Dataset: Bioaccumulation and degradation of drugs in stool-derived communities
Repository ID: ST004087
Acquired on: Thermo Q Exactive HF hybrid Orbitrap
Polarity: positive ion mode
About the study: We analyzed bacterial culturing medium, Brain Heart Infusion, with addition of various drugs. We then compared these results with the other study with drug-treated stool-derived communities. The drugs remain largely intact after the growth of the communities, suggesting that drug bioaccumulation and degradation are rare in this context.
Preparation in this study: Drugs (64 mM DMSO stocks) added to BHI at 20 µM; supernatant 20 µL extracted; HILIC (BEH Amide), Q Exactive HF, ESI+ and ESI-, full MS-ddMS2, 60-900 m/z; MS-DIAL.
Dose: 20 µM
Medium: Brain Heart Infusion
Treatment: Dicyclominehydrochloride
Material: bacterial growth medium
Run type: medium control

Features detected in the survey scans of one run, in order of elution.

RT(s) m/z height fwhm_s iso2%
20 116.1072 4.5e6 1 -
20 72.0813 4.3e6 4 -
20 182.1653 3.8e6 1 -
20 115.1232 2.9e6 1 -
20 238.2279 2.2e6 1 -
20 140.9618 2.1e6 2 84
20 464.7229 2.1e6 2 22
20 233.9148 1.9e6 1 -
20 235.9131 1.7e6 1 -
20 88.0761 1.7e6 1 -
20 111.9686 1.6e6 2 -
20 286.8917 1.5e6 2 -
20 96.0811 1.3e6 1 -
20 145.9793 1.2e6 1 -
20 143.1544 1.2e6 1 -
20 313.1438 1.1e6 4 -
20 129.1024 8.7e5 1 -
20 130.0976 8.6e5 2 -
20 125.1075 8.5e5 2 -
20 95.9738 7.6e5 2 -
20 462.7276 6.8e5 2 -
20 314.8497 6.5e5 2 -
20 114.9644 5.9e5 1 -
20 118.1228 5.8e5 1 -
20 368.7938 5.4e5 2 -
20 99.0109 4.4e5 1 -
20 163.9907 4.4e5 3 -
20 112.0760 4.4e5 1 -
20 146.9480 4.2e5 1 -
20 96.9616 3.8e5 4 -
20 98.9696 3.2e5 2 -
21 285.8936 3.6e6 2 -
21 326.9202 2.9e6 3 -
21 118.0654 2.8e6 8 -
21 336.8028 2.6e6 2 -
21 223.9885 2.2e6 12 -
21 364.7977 1.7e6 2 74
21 72.9376 1.4e6 2 -
21 303.9043 1.4e6 2 -
21 145.9544 1.3e6 3 -
21 157.9739 1.2e6 2 -
21 107.0706 1.0e6 12 -
21 300.9206 8.6e5 2 -
21 100.9324 7.9e5 2 -
21 116.9722 7.8e5 2 -
21 130.9665 7.4e5 3 -
21 212.0742 6.0e5 3 -
21 147.9775 5.3e5 1 -
21 334.8075 5.0e5 2 -
21 503.7537 3.9e5 2 -
21 137.9878 3.7e5 4 -
21 355.0411 3.7e5 2 -
21 282.8835 3.6e5 1 -
21 210.0584 3.5e5 3 -
21 623.6846 3.2e5 2 -
21 96.9723 3.2e5 4 -
21 505.7495 1.5e6 2 -
21 202.1228 6.0e5 13 -
21 183.9851 5.7e5 5 -
21 377.8294 4.8e5 2 -
21 158.1540 4.8e5 4 -
21 313.9289 4.5e5 3 -
21 108.5178 3.5e5 3 -
21 125.0711 1.7e6 4 -
21 692.3456 1.6e6 1 -
21 536.1657 1.6e6 1 -
21 180.1596 1.5e6 5 -
21 708.5120 1.3e6 1 -
21 142.9913 1.2e6 5 -
21 405.8245 1.2e6 3 -
21 694.3436 1.0e6 1 -
21 128.9510 9.0e5 3 -
21 327.9183 8.5e5 3 -
21 433.8193 7.6e5 3 -
21 291.8848 7.6e5 2 -
21 355.8763 6.8e5 2 -
21 125.9724 5.4e5 5 -
21 207.1242 5.2e5 4 -
21 98.9617 5.1e5 2 -
21 89.0601 4.9e5 13 -
21 400.8454 4.4e5 3 -
21 160.9645 4.3e5 2 -
21 309.8954 4.1e5 3 -
21 190.9783 3.8e5 4 -
21 163.9650 3.7e5 2 -
21 112.9562 3.5e5 2 -
21 449.8142 3.5e5 2 -
21 195.1227 3.2e5 4 -
21 218.1540 3.2e5 5 -
22 200.9958 3.6e6 11 -
22 166.0976 1.7e6 3 -
22 680.4805 1.4e6 2 -
22 199.1887 1.0e6 15 -
22 332.9108 8.4e5 3 -
22 663.4540 7.7e5 2 -
22 129.9588 7.1e5 7 -
22 177.9798 5.9e5 2 -
22 279.1591 5.4e5 3 -
22 384.3473 4.7e5 3 -
22 537.5358 3.6e5 4 -
22 185.9833 3.5e5 5 -
22 419.3153 3.3e5 3 -
22 488.1940 1.5e6 2 -
22 110.5221 1.5e6 3 -
22 119.0858 1.1e6 2 -
22 490.1921 9.7e5 2 -
22 475.3106 6.6e5 2 -
22 391.2844 3.9e5 2 -
23 614.4639 2.4e6 2 -
23 605.3923 2.0e6 2 -
23 201.9912 7.8e5 3 -
23 477.3652 6.6e5 2 -
23 70.0656 4.3e5 5 -
23 325.2011 3.2e5 2 -
23 338.3419 2.4e6 2 -
23 87.0445 1.8e6 2 -
23 205.1436 1.8e6 2 -
23 358.2012 1.1e6 2 -
23 135.0806 6.6e5 2 -
23 602.4277 6.4e5 1 -
23 559.1655 2.9e6 2 17
23 179.1544 1.9e6 2 -
23 213.1388 1.7e6 2 -
23 220.1697 7.9e5 2 -
23 239.1279 6.5e5 3 -
23 380.3373 5.1e5 2 -
23 304.2023 5.0e5 2 -
24 172.9565 3.5e6 2 -
24 600.1922 2.6e6 2 34
24 130.0500 2.4e6 2 -
24 359.3159 2.4e6 2 -
24 454.2619 1.9e6 2 -
24 592.3899 1.6e6 2 -
24 248.1478 1.4e6 2 -
24 500.2671 1.2e6 2 -
24 174.9534 1.0e6 2 -
24 217.1072 9.8e5 2 -
24 147.1129 9.4e5 5 -
24 178.1227 9.3e5 2 -
24 381.2979 8.6e5 2 -
24 175.1191 8.2e5 6 -
24 165.1388 7.5e5 2 -
24 213.9831 7.4e5 2 -
24 199.9754 7.0e5 2 -
24 433.2103 6.4e5 2 -
24 148.0605 6.3e5 7 -
24 393.2198 5.0e5 2 -
24 131.9300 4.9e5 2 -
24 163.0755 4.9e5 3 -
24 331.2845 4.8e6 2 -
24 211.0867 4.6e6 2 -
24 531.1344 3.4e6 2 -
24 572.1609 3.2e6 2 34
24 234.1323 2.5e6 2 -
24 224.0118 2.2e6 7 -
24 250.1648 1.7e6 2 -
24 426.2303 1.6e6 2 -
24 348.3113 1.4e6 3 -
24 135.0918 1.3e6 2 -
24 472.2360 1.3e6 2 -
24 369.2460 1.3e6 2 -
24 226.0122 1.2e6 6 -
24 313.2739 1.0e6 2 -
24 188.0006 8.7e5 2 -
24 376.3424 8.2e5 2 -
24 64.0163 8.0e5 2 -
24 341.9239 6.1e5 5 -
24 228.0075 4.6e5 4 -
25 345.2638 3.9e6 2 -
25 355.2845 3.9e6 2 -
25 222.1853 3.5e6 2 -
25 395.2769 3.3e6 1 -
25 373.2953 3.3e6 1 -
25 311.1855 2.6e6 2 -
25 401.2404 1.4e6 1 -
25 229.1337 1.2e6 3 -
25 150.0914 9.3e5 2 -
25 164.1071 8.6e5 3 -
25 181.0146 5.1e5 4 -
25 192.1383 3.4e5 5 -
25 73.0653 2.4e6 2 -
25 151.0754 1.8e6 2 -
25 119.0858 1.4e6 1 -
25 218.1177 1.3e6 2 -
25 267.1703 1.2e6 2 -
25 105.0702 9.7e5 2 -
25 194.1177 9.3e5 3 -
25 251.1857 9.3e5 3 -
25 133.0649 9.2e5 2 -
25 228.1961 8.0e5 2 -
25 197.0923 6.4e5 2 -
25 242.1389 6.1e5 5 -
25 186.1490 6.0e5 3 -
25 194.0815 4.2e5 3 -
25 77.8184 4.5e6 2 -
25 111.0205 3.0e6 2 -
25 311.8103 2.9e6 2 -
25 308.7490 2.9e6 2 -
25 207.1857 2.8e6 1 -
25 430.2007 2.1e6 2 -
